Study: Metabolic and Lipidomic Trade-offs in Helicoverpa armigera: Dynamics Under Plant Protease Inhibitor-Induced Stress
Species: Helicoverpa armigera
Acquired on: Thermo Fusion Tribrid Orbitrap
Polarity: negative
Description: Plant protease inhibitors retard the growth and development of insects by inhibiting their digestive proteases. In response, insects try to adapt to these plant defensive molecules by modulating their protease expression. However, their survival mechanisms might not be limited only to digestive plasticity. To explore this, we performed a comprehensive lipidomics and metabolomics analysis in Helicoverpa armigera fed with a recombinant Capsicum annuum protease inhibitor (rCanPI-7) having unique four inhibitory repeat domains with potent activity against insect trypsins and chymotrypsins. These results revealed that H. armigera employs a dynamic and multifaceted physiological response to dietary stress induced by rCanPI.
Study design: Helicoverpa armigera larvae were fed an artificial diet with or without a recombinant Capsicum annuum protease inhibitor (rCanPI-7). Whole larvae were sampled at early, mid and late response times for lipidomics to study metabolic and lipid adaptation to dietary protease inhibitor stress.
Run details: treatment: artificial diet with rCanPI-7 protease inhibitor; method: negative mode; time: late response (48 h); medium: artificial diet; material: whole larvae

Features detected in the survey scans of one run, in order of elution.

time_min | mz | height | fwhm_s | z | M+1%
1.10 | 264.9349 | 1.1e4 | 36 | - | -
1.13 | 479.2064 | 5.7e4 | 11 | 1 | 25
1.13 | 396.2313 | 5.1e4 | 11 | - | -
1.13 | 655.4451 | 3.5e4 | 9 | 1 | 43
1.13 | 471.2611 | 2.9e4 | 25 | - | -
1.13 | 705.4242 | 2.4e4 | 11 | - | -
1.13 | 525.2122 | 2.4e4 | 11 | - | -
1.13 | 387.2768 | 2.3e4 | 14 | - | -
1.13 | 392.9225 | 2.1e4 | 11 | - | -
1.13 | 679.4448 | 1.9e4 | 11 | - | -
1.13 | 465.2611 | 1.9e4 | 14 | - | -
1.13 | 624.3179 | 1.8e4 | 9 | - | -
1.13 | 761.4501 | 1.8e4 | 7 | - | -
1.13 | 413.2188 | 1.7e4 | 29 | - | -
1.13 | 222.0500 | 1.4e4 | 27 | - | -
1.13 | 538.2672 | 1.3e4 | 13 | - | -
1.13 | 283.1377 | 1.3e4 | 11 | - | -
1.13 | 635.4183 | 1.2e4 | 13 | - | -
1.13 | 539.2875 | 1.0e4 | 14 | - | -
1.16 | 236.1058 | 6.7e4 | 11 | - | -
1.16 | 395.2645 | 5.9e4 | 11 | - | -
1.16 | 405.2034 | 5.7e4 | 11 | - | -
1.16 | 361.1638 | 5.6e4 | 11 | - | -
1.16 | 429.2501 | 5.3e4 | 25 | 1 | 30
1.16 | 309.1715 | 5.2e4 | 25 | 1 | 18
1.16 | 681.4604 | 4.0e4 | 11 | 1 | 42
1.16 | 423.2535 | 3.6e4 | 9 | - | -
1.16 | 479.2773 | 3.4e4 | 14 | 1 | 35
1.16 | 494.2785 | 3.1e4 | 18 | - | -
1.16 | 587.3604 | 2.9e4 | 7 | - | -
1.16 | 492.2633 | 2.9e4 | 18 | - | -
1.16 | 645.3664 | 2.3e4 | 7 | - | -
1.16 | 277.1815 | 2.2e4 | 11 | - | -
1.16 | 385.2603 | 2.1e4 | 13 | - | -
1.16 | 311.2120 | 2.1e4 | 23 | - | -
1.16 | 419.2208 | 1.8e4 | 14 | - | -
1.16 | 494.1624 | 1.8e4 | 13 | - | -
1.16 | 378.1937 | 1.3e4 | 7 | - | -
1.16 | 386.0213 | 1.1e4 | 32 | - | -
1.16 | 358.0251 | 1.1e4 | 20 | - | -
1.19 | 635.3819 | 6.6e4 | 7 | 1 | 45
1.19 | 567.2590 | 5.7e4 | 12 | 1 | 35
1.19 | 351.2185 | 2.9e4 | 13 | - | -
1.19 | 389.2110 | 2.0e4 | 11 | - | -
1.19 | 583.3870 | 1.9e4 | 13 | - | -
1.19 | 299.2233 | 1.8e4 | 20 | - | -
1.19 | 613.3014 | 1.7e4 | 14 | - | -
1.19 | 463.1728 | 1.7e4 | 14 | - | -
1.19 | 387.1590 | 1.7e4 | 18 | - | -
1.19 | 332.9223 | 1.4e4 | 34 | - | -
1.22 | 605.4075 | 4.3e4 | 11 | 1 | 41
1.22 | 492.2382 | 3.2e4 | 13 | 1 | 26
1.22 | 311.2324 | 2.5e4 | 23 | - | -
1.22 | 481.2460 | 2.0e4 | 14 | - | -
1.22 | 383.2085 | 1.7e4 | 16 | - | -
1.22 | 484.2683 | 1.7e4 | 16 | - | -
1.22 | 515.1863 | 1.5e4 | 20 | - | -
1.22 | 535.2600 | 1.5e4 | 14 | - | -
1.22 | 491.2426 | 1.5e4 | 7 | - | -
1.22 | 531.2585 | 1.3e4 | 11 | - | -
1.22 | 335.2229 | 1.2e4 | 20 | - | -
1.22 | 547.2593 | 1.0e4 | 13 | - | -
1.25 | 582.3432 | 8.7e4 | 12 | - | -
1.25 | 475.2685 | 6.6e4 | 9 | 1 | 22
1.25 | 598.3375 | 5.6e4 | 12 | 1 | 37
1.25 | 311.2343 | 2.8e4 | 20 | - | -
1.25 | 819.5397 | 2.6e4 | 11 | 1 | 53
1.25 | 437.2552 | 2.3e4 | 12 | - | -
1.25 | 387.2872 | 1.9e4 | 11 | - | -
1.25 | 475.2112 | 1.8e4 | 9 | - | -
1.25 | 423.3040 | 1.8e4 | 9 | - | -
1.25 | 745.2239 | 1.7e4 | 12 | - | -
1.25 | 423.1539 | 1.7e4 | 11 | - | -
1.25 | 575.2868 | 1.3e4 | 14 | - | -
1.25 | 540.2491 | 1.2e4 | 7 | - | -
1.25 | 389.2558 | 1.1e4 | 11 | - | -
1.25 | 611.2441 | 1.0e4 | 9 | - | -
1.28 | 421.1562 | 6.4e4 | 11 | - | -
1.28 | 263.1657 | 5.4e4 | 11 | - | -
1.28 | 661.4006 | 4.8e4 | 9 | 1 | 36
1.28 | 447.1983 | 3.7e4 | 21 | 1 | 28
1.28 | 685.2622 | 3.6e4 | 11 | 1 | 30
1.28 | 291.1970 | 3.6e4 | 14 | - | -
1.28 | 729.2500 | 3.3e4 | 18 | 1 | 51
1.28 | 623.4540 | 3.2e4 | 18 | 1 | 36
1.28 | 559.2631 | 3.0e4 | 11 | - | -
1.28 | 459.2638 | 2.6e4 | 9 | - | -
1.28 | 677.2361 | 2.5e4 | 11 | - | -
1.28 | 448.1749 | 2.4e4 | 9 | - | -
1.28 | 363.2546 | 2.4e4 | 11 | - | -
1.28 | 559.2924 | 2.4e4 | 11 | - | -
1.28 | 254.1766 | 2.2e4 | 14 | - | -
1.28 | 593.3019 | 2.1e4 | 11 | - | -
1.28 | 507.2486 | 2.1e4 | 12 | - | -
1.28 | 410.1411 | 1.9e4 | 18 | - | -
1.28 | 545.1623 | 1.6e4 | 9 | - | -
1.28 | 523.3207 | 1.6e4 | 16 | - | -
1.28 | 333.1356 | 1.6e4 | 12 | - | -
1.28 | 575.2364 | 1.5e4 | 18 | - | -
1.28 | 564.2351 | 1.4e4 | 16 | - | -
1.28 | 513.0921 | 1.4e4 | 7 | - | -
1.28 | 683.2596 | 1.0e4 | 21 | - | -
1.31 | 510.2845 | 9.7e4 | 12 | 1 | 29
1.31 | 535.3135 | 4.7e4 | 13 | 1 | 30
1.31 | 474.2633 | 3.7e4 | 11 | - | -
1.31 | 411.1485 | 2.4e4 | 16 | - | -
1.31 | 456.1466 | 2.3e4 | 12 | - | -
1.31 | 667.4443 | 1.9e4 | 16 | - | -
1.31 | 357.2286 | 1.9e4 | 14 | - | -
1.31 | 693.4059 | 1.6e4 | 13 | - | -
1.31 | 797.2372 | 1.6e4 | 16 | - | -
1.31 | 314.2298 | 1.5e4 | 14 | - | -
1.31 | 309.1539 | 1.5e4 | 16 | - | -
1.31 | 493.2908 | 1.3e4 | 21 | - | -
1.31 | 586.2409 | 1.2e4 | 14 | - | -
1.31 | 608.3578 | 1.2e4 | 11 | - | -
1.31 | 813.2110 | 1.1e4 | 9 | - | -
1.31 | 417.1690 | 1.1e4 | 9 | - | -
1.31 | 651.2327 | 1.1e4 | 12 | - | -
1.31 | 1017.5693 | 1.0e4 | 7 | - | -
1.34 | 422.2321 | 9.4e4 | 14 | 1 | 27
1.34 | 540.2353 | 6.3e4 | 16 | 1 | 29
1.34 | 312.0685 | 5.7e4 | 9 | - | -
1.34 | 561.2715 | 5.6e4 | 28 | 1 | 45
1.34 | 607.4229 | 5.1e4 | 12 | 1 | 37
1.34 | 347.1999 | 4.4e4 | 16 | 1 | 23
1.34 | 447.2161 | 3.7e4 | 21 | 1 | 25
1.34 | 579.3948 | 3.6e4 | 9 | 1 | 33
1.34 | 341.2339 | 1.8e4 | 46 | - | -
1.34 | 527.2859 | 1.5e4 | 25 | - | -
1.34 | 737.5345 | 1.5e4 | 7 | - | -
1.34 | 574.2798 | 1.3e4 | 18 | - | -
1.34 | 505.3024 | 1.2e4 | 18 | - | -
1.34 | 311.2377 | 1.2e4 | 14 | - | -
1.34 | 433.1283 | 1.2e4 | 16 | - | -
1.34 | 721.4518 | 1.2e4 | 20 | - | -
1.34 | 379.2259 | 1.1e4 | 16 | - | -
1.34 | 759.5159 | 1.1e4 | 11 | - | -
1.36 | 725.4865 | 5.0e4 | 11 | 1 | 49
1.36 | 425.2666 | 4.1e4 | 14 | 1 | 28
1.36 | 453.3226 | 4.0e4 | 12 | 1 | 28
1.36 | 376.2346 | 3.7e4 | 12 | 1 | 18
1.36 | 647.4520 | 3.4e4 | 11 | 1 | 60
1.36 | 313.2525 | 3.3e4 | 14 | - | -
1.36 | 473.2219 | 2.3e4 | 14 | - | -
1.36 | 395.1855 | 1.8e4 | 16 | - | -
1.36 | 437.2678 | 1.6e4 | 12 | - | -
1.36 | 702.4715 | 1.3e4 | 9 | - | -
1.36 | 708.3378 | 1.2e4 | 11 | - | -
1.39 | 472.2475 | 7.9e4 | 16 | 1 | 22
1.39 | 550.2234 | 6.9e4 | 12 | 1 | 30
1.39 | 611.3996 | 5.8e4 | 9 | 1 | 39
1.39 | 704.4872 | 5.8e4 | 11 | 1 | 43
1.39 | 435.2968 | 5.6e4 | 14 | 1 | 30
1.39 | 413.1643 | 5.4e4 | 14 | 1 | 17
1.39 | 382.2604 | 4.7e4 | 16 | 1 | 30
1.39 | 365.1408 | 4.5e4 | 16 | - | -
1.39 | 384.2759 | 4.5e4 | 20 | 1 | 23
1.39 | 532.2691 | 3.4e4 | 14 | - | -
1.39 | 398.2164 | 3.0e4 | 12 | - | -
1.39 | 608.2228 | 2.7e4 | 18 | 1 | 28
1.39 | 581.2740 | 2.1e4 | 11 | - | -
1.39 | 496.3051 | 1.9e4 | 12 | - | -
1.39 | 468.2374 | 1.8e4 | 12 | - | -
1.39 | 394.1458 | 1.4e4 | 14 | - | -
1.39 | 270.7793 | 1.4e4 | 48 | - | -
1.39 | 665.4416 | 1.3e4 | 7 | - | -
1.39 | 703.5376 | 1.3e4 | 9 | - | -
1.39 | 468.3086 | 1.2e4 | 11 | - | -
1.39 | 311.5987 | 1.2e4 | 11 | - | -
1.39 | 854.4813 | 1.2e4 | 11 | - | -
1.39 | 314.8918 | 1.2e4 | 11 | - | -
1.39 | 929.5021 | 1.1e4 | 11 | - | -
1.39 | 411.2156 | 1.1e4 | 14 | - | -
1.39 | 518.2766 | 1.1e4 | 25 | - | -
1.39 | 666.2899 | 1.0e4 | 16 | - | -
1.39 | 425.2523 | 1.0e4 | 7 | - | -
1.39 | 876.4634 | 1.0e4 | 7 | - | -
1.42 | 313.2303 | 1.1e5 | 12 | 1 | 20
1.42 | 391.2260 | 6.4e4 | 16 | 1 | 23
1.42 | 397.2000 | 6.2e4 | 14 | 1 | 25
1.42 | 560.3002 | 5.4e4 | 16 | 1 | 33
1.42 | 371.1974 | 4.0e4 | 12 | 1 | 20
1.42 | 465.1876 | 3.7e4 | 14 | 1 | 22
1.42 | 533.1754 | 2.8e4 | 12 | - | -
1.42 | 443.1968 | 2.6e4 | 14 | - | -
1.42 | 314.2308 | 2.5e4 | 12 | - | -
1.42 | 359.2443 | 2.0e4 | 12 | - | -
1.42 | 313.2219 | 2.0e4 | 18 | - | -
1.42 | 490.2907 | 2.0e4 | 14 | - | -
1.42 | 313.2588 | 1.8e4 | 11 | - | -
1.42 | 601.1633 | 1.8e4 | 14 | - | -
1.42 | 436.2822 | 1.4e4 | 12 | - | -
1.42 | 374.2468 | 1.2e4 | 14 | - | -
1.42 | 564.2927 | 1.2e4 | 12 | - | -
1.42 | 676.2106 | 1.1e4 | 18 | - | -
1.42 | 439.2819 | 1.0e4 | 16 | - | -
1.42 | 433.1989 | 1.0e4 | 16 | - | -
1.45 | 517.2014 | 5.9e4 | 14 | 1 | 24
1.45 | 641.4647 | 5.5e4 | 21 | 1 | 46
1.45 | 458.2483 | 4.4e4 | 21 | 1 | 18
1.45 | 412.1564 | 4.0e4 | 18 | - | -
1.45 | 585.1891 | 3.0e4 | 14 | - | -
1.45 | 451.2709 | 2.8e4 | 11 | - | -
1.45 | 396.1613 | 2.7e4 | 16 | - | -
1.45 | 458.1620 | 2.3e4 | 14 | - | -
1.45 | 717.4548 | 2.2e4 | 11 | - | -
1.45 | 272.0361 | 2.1e4 | 12 | - | -
1.45 | 573.2455 | 2.0e4 | 12 | 1 | 35
1.45 | 511.1847 | 1.9e4 | 12 | - | -
1.45 | 579.1722 | 1.5e4 | 12 | - | -
1.45 | 439.1850 | 1.5e4 | 12 | - | -
1.45 | 345.2106 | 1.4e4 | 16 | - | -
1.45 | 271.1920 | 1.3e4 | 41 | - | -
1.45 | 558.2781 | 1.1e4 | 20 | - | -
1.45 | 394.2968 | 1.1e4 | 11 | - | -
1.48 | 515.2292 | 9.6e4 | 14 | 1 | 40
1.48 | 391.2623 | 7.7e4 | 12 | 1 | 20
1.48 | 516.2738 | 6.1e4 | 14 | 1 | 22
1.48 | 267.1968 | 5.5e4 | 18 | 1 | 17
1.48 | 502.2583 | 4.5e4 | 16 | 1 | 27
1.48 | 548.2640 | 1.7e4 | 14 | - | -
1.48 | 699.5066 | 1.7e4 | 14 | - | -
1.48 | 455.2420 | 1.5e4 | 9 | - | -
1.48 | 629.2069 | 1.4e4 | 14 | - | -
1.48 | 653.1770 | 1.4e4 | 11 | - | -
1.48 | 545.2432 | 1.3e4 | 11 | - | -
1.48 | 260.8740 | 1.1e4 | 21 | - | -
1.48 | 647.1594 | 1.1e4 | 12 | - | -
1.51 | 341.2448 | 1.1e5 | 11 | 1 | 20
1.51 | 405.2417 | 9.1e4 | 12 | 1 | 18
1.51 | 494.2891 | 7.5e4 | 11 | 1 | 25
1.51 | 421.2372 | 4.4e4 | 14 | 1 | 27
1.51 | 316.9475 | 3.5e4 | 14 | - | -
1.51 | 248.9607 | 3.4e4 | 12 | - | -
1.51 | 384.9357 | 2.8e4 | 12 | - | -
1.51 | 590.3111 | 2.3e4 | 11 | 1 | 40
1.51 | 604.2877 | 2.3e4 | 11 | - | -
1.51 | 301.2387 | 1.5e4 | 12 | - | -
1.51 | 446.9066 | 1.5e4 | 9 | - | -
1.51 | 605.3340 | 1.4e4 | 16 | - | -
1.51 | 468.8971 | 1.4e4 | 9 | - | -
1.51 | 400.9096 | 1.4e4 | 9 | - | -
1.51 | 465.3227 | 1.3e4 | 20 | - | -
1.51 | 447.2603 | 1.1e4 | 9 | - | -
1.51 | 280.1921 | 1.1e4 | 9 | - | -
1.51 | 367.2493 | 1.0e4 | 14 | - | -
1.54 | 413.2549 | 8.8e4 | 12 | 1 | 23
1.54 | 545.2764 | 6.3e4 | 12 | 1 | 37
1.54 | 403.2260 | 4.9e4 | 12 | 1 | 31
1.54 | 559.2549 | 4.0e4 | 12 | - | -
1.54 | 636.3169 | 3.0e4 | 14 | 1 | 41
1.54 | 317.2123 | 2.3e4 | 12 | - | -
1.54 | 378.9188 | 2.2e4 | 11 | - | -
1.54 | 394.8915 | 1.7e4 | 12 | - | -
1.54 | 310.9320 | 1.5e4 | 12 | - | -
1.54 | 452.9234 | 1.5e4 | 12 | - | -
1.54 | 525.3353 | 1.5e4 | 20 | - | -
1.54 | 242.9438 | 1.3e4 | 28 | - | -
1.54 | 376.2627 | 1.1e4 | 7 | - | -
1.54 | 403.0659 | 1.1e4 | 7 | - | -
1.54 | 513.2743 | 1.1e4 | 18 | - | -
1.57 | 619.2900 | 8.9e4 | 12 | 1 | 26
1.57 | 256.1921 | 6.9e4 | 11 | 1 | 17
1.57 | 493.2902 | 5.5e4 | 7 | - | -
1.57 | 427.3181 | 4.0e4 | 16 | 1 | 27
1.57 | 631.3501 | 3.6e4 | 11 | 1 | 40
1.57 | 386.2916 | 3.3e4 | 12 | - | -
1.57 | 323.1690 | 1.8e4 | 21 | - | -
1.57 | 557.2747 | 1.8e4 | 14 | - | -
1.57 | 785.4472 | 1.7e4 | 14 | - | -
1.57 | 275.2019 | 1.7e4 | 11 | - | -
1.57 | 447.1442 | 1.4e4 | 12 | - | -
1.57 | 517.3025 | 1.4e4 | 7 | - | -
1.57 | 268.7794 | 1.2e4 | 84 | - | -
1.60 | 595.2687 | 9.0e4 | 14 | - | -
1.60 | 269.2127 | 8.3e4 | 25 | - | -
1.60 | 1191.5874 | 7.5e4 | 9 | 1 | 60
1.60 | 679.2515 | 5.2e4 | 7 | - | -
1.60 | 799.2527 | 5.1e4 | 7 | - | -
1.60 | 379.1567 | 4.4e4 | 18 | - | -
1.60 | 747.2388 | 3.5e4 | 7 | - | -
1.60 | 544.2685 | 2.9e4 | 21 | - | -
1.60 | 725.2486 | 2.5e4 | 11 | - | -
1.60 | 907.4678 | 2.1e4 | 12 | - | -
1.60 | 469.3183 | 1.8e4 | 34 | - | -
1.60 | 461.3129 | 1.5e4 | 18 | - | -
1.60 | 695.2165 | 1.4e4 | 9 | - | -
1.60 | 481.3177 | 1.1e4 | 32 | - | -
1.63 | 481.2570 | 5.6e4 | 16 | 1 | 25
1.63 | 625.4154 | 3.4e4 | 12 | - | -
1.63 | 1138.5492 | 2.8e4 | 9 | 1 | 61
1.63 | 1160.5298 | 2.8e4 | 7 | 1 | 55
1.63 | 566.2498 | 1.2e4 | 12 | - | -
1.63 | 292.2005 | 1.2e4 | 12 | - | -
1.66 | 1116.5673 | 7.3e4 | 16 | 1 | 65
1.66 | 788.5109 | 6.6e4 | 11 | 1 | 40
1.66 | 461.2803 | 4.6e4 | 9 | - | -
1.66 | 488.2983 | 4.6e4 | 9 | - | -
1.66 | 737.4797 | 4.6e4 | 9 | 1 | 42
1.66 | 900.5752 | 4.0e4 | 11 | - | -
1.66 | 585.2864 | 2.6e4 | 9 | - | -
1.66 | 525.2287 | 1.9e4 | 9 | - | -
1.66 | 639.4491 | 1.8e4 | 44 | - | -
1.66 | 595.3359 | 1.6e4 | 16 | - | -
1.66 | 680.3081 | 1.0e4 | 18 | - | -
1.69 | 474.2405 | 1.0e5 | 12 | 1 | 20
1.69 | 520.2426 | 4.8e4 | 14 | - | -
1.69 | 339.2544 | 2.4e4 | 27 | - | -
1.69 | 559.2296 | 2.0e4 | 23 | - | -
1.69 | 270.2159 | 2.0e4 | 18 | - | -
1.69 | 1015.5818 | 1.9e4 | 9 | - | -
1.69 | 586.2917 | 1.9e4 | 14 | - | -
1.69 | 688.1819 | 1.7e4 | 9 | - | -
1.72 | 474.2846 | 1.1e5 | 16 | 1 | 15
1.72 | 1079.6345 | 8.5e4 | 11 | 1 | 59
1.72 | 502.2952 | 8.2e4 | 16 | 1 | 34
1.72 | 786.4410 | 5.7e4 | 12 | 1 | 35
1.72 | 562.3429 | 5.3e4 | 12 | 1 | 42
1.72 | 1092.5441 | 4.2e4 | 18 | 1 | 52
1.72 | 445.2369 | 3.4e4 | 14 | 1 | 31
1.72 | 828.4891 | 3.1e4 | 9 | 1 | 45
1.72 | 474.3027 | 2.9e4 | 14 | - | -
1.72 | 574.1884 | 2.8e4 | 16 | 1 | 35
1.72 | 832.4470 | 2.3e4 | 16 | 1 | 46
1.72 | 596.3201 | 2.0e4 | 16 | - | -
1.72 | 520.3063 | 1.8e4 | 14 | - | -
1.72 | 870.5178 | 1.7e4 | 12 | - | -
1.72 | 474.3178 | 1.5e4 | 12 | - | -
1.72 | 520.3127 | 1.4e4 | 14 | - | -
1.72 | 562.3578 | 1.3e4 | 12 | - | -
1.72 | 596.3146 | 1.2e4 | 16 | - | -
1.75 | 1059.5700 | 9.1e4 | 16 | 1 | 68
1.75 | 576.2961 | 8.8e4 | 16 | 1 | 24
1.75 | 1112.6090 | 8.7e4 | 12 | 1 | 61
1.75 | 971.5179 | 8.0e4 | 14 | 1 | 65
1.75 | 313.1653 | 7.9e4 | 18 | 1 | 31
1.75 | 645.3061 | 7.9e4 | 16 | 1 | 33
1.75 | 552.2880 | 7.0e4 | 12 | 1 | 25
1.75 | 604.2216 | 6.9e4 | 25 | 1 | 29
1.75 | 353.2014 | 6.8e4 | 12 | 1 | 15
1.75 | 627.4325 | 6.3e4 | 12 | 1 | 34
1.75 | 1041.5465 | 6.3e4 | 20 | 1 | 64
1.75 | 475.2442 | 5.6e4 | 20 | - | -
1.75 | 629.3342 | 4.9e4 | 18 | 1 | 40
1.75 | 277.2179 | 4.2e4 | 18 | - | -
1.75 | 646.2784 | 3.7e4 | 12 | 1 | 22
1.75 | 692.2746 | 2.8e4 | 11 | - | -
1.75 | 331.2051 | 2.8e4 | 30 | - | -
1.75 | 812.5479 | 2.0e4 | 11 | - | -
1.75 | 408.3127 | 1.7e4 | 9 | - | -
1.75 | 619.1870 | 1.7e4 | 20 | - | -
1.75 | 295.2383 | 1.6e4 | 9 | - | -
1.75 | 637.4334 | 1.5e4 | 62 | - | -
1.75 | 405.2633 | 1.4e4 | 16 | - | -
1.75 | 657.3313 | 1.4e4 | 18 | - | -
1.75 | 808.4237 | 1.2e4 | 16 | - | -
1.75 | 594.3090 | 1.1e4 | 14 | - | -
1.75 | 438.2639 | 1.1e4 | 11 | - | -
1.75 | 423.1977 | 1.1e4 | 14 | - | -
1.78 | 880.5490 | 7.7e4 | 11 | 1 | 45
1.78 | 1017.5234 | 7.5e4 | 18 | 1 | 55
1.78 | 588.2573 | 5.8e4 | 32 | 1 | 34
1.78 | 378.2507 | 4.5e4 | 11 | 1 | 15
1.78 | 717.4541 | 3.6e4 | 9 | 1 | 43
1.78 | 505.2021 | 2.5e4 | 11 | - | -
1.78 | 941.5682 | 2.5e4 | 11 | 1 | 45
1.78 | 471.2127 | 2.0e4 | 14 | - | -
1.78 | 620.1940 | 1.9e4 | 27 | 1 | 33
1.78 | 477.3479 | 1.8e4 | 14 | - | -
1.78 | 832.5734 | 1.7e4 | 13 | 1 | 74
1.78 | 572.2417 | 1.5e4 | 23 | - | -
1.78 | 1055.4801 | 1.2e4 | 16 | - | -
1.78 | 1064.5333 | 1.0e4 | 20 | - | -
1.81 | 351.2316 | 1.0e5 | 13 | 1 | 19
1.81 | 424.2477 | 1.0e5 | 16 | 1 | 17
1.81 | 558.2261 | 7.0e4 | 23 | - | -
1.81 | 468.2737 | 4.8e4 | 11 | - | -
1.81 | 631.5179 | 4.7e4 | 9 | 1 | 30
1.81 | 548.3004 | 4.1e4 | 23 | - | -
1.81 | 1039.5050 | 3.7e4 | 21 | 1 | 63
1.81 | 383.2426 | 3.2e4 | 16 | - | -
1.81 | 565.2587 | 2.1e4 | 11 | - | -
1.81 | 400.2712 | 2.1e4 | 11 | - | -
1.81 | 282.2079 | 2.0e4 | 21 | - | -
1.81 | 439.2851 | 1.8e4 | 9 | - | -
1.81 | 611.4906 | 1.7e4 | 11 | - | -
1.81 | 580.2895 | 1.6e4 | 16 | - | -
1.81 | 926.5550 | 1.6e4 | 11 | 1 | 54
1.81 | 474.3077 | 1.5e4 | 14 | - | -
1.81 | 641.4481 | 1.2e4 | 9 | - | -
1.81 | 1033.4915 | 1.2e4 | 14 | - | -
1.81 | 609.4389 | 1.1e4 | 13 | - | -
1.81 | 987.5731 | 1.0e4 | 13 | - | -
1.81 | 922.5973 | 1.0e4 | 9 | - | -
1.84 | 524.2993 | 8.0e4 | 16 | 1 | 26
1.84 | 418.2567 | 4.9e4 | 11 | 1 | 21
1.84 | 982.5462 | 3.5e4 | 13 | 1 | 57
1.84 | 667.4387 | 3.2e4 | 11 | 1 | 44
1.84 | 671.5242 | 3.1e4 | 9 | 1 | 42
